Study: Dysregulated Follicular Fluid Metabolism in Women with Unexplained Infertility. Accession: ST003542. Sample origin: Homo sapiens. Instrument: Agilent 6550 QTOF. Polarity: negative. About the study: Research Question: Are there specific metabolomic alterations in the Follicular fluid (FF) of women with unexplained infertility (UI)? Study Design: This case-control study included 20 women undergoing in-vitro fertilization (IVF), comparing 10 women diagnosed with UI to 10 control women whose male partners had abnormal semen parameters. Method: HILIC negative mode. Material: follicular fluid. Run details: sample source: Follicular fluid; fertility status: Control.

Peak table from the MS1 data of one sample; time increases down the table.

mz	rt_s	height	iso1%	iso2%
514.2967	149	1.8e3	-	-
855.0223	149	9.4e2	-	-
836.6214	153	1.1e3	-	-
532.9141	153	8.2e2	-	-
747.0148	153	7.9e2	-	-
582.3086	158	2.0e3	-	-
588.3170	158	1.8e3	-	-
602.2886	158	1.6e3	-	-
653.2883	158	1.5e3	-	-
479.2648	158	1.3e3	-	-
581.5059	158	1.0e3	-	-
590.4391	162	1.4e3	-	-
394.2742	162	1.1e3	-	-
590.3338	162	1.0e3	-	-
675.0031	162	9.1e2	-	-
295.2204	167	1.7e3	-	-
757.0066	167	8.8e2	-	-
257.0667	170	2.0e3	-	-
890.5046	170	1.8e3	-	-
494.3171	170	1.5e3	-	-
529.2888	170	1.5e3	-	-
592.2443	170	1.4e3	-	-
598.2764	170	1.3e3	-	-
435.3372	170	1.3e3	-	-
162.0146	170	1.2e3	-	-
351.1187	178	1.7e3	-	-
608.3060	178	1.6e3	-	-
444.2749	178	1.4e3	-	-
441.0854	178	1.3e3	-	-
888.4908	178	1.3e3	-	-
570.4692	178	1.1e3	-	-
905.0221	178	1.0e3	-	-
859.0181	178	9.3e2	-	-
566.4379	181	1.6e3	-	-
515.3626	181	1.4e3	-	-
735.0119	181	9.3e2	-	-
629.0008	181	8.3e2	-	-
646.2063	187	2.1e3	-	-
283.0432	187	2.0e3	-	-
580.4875	187	1.1e3	-	-
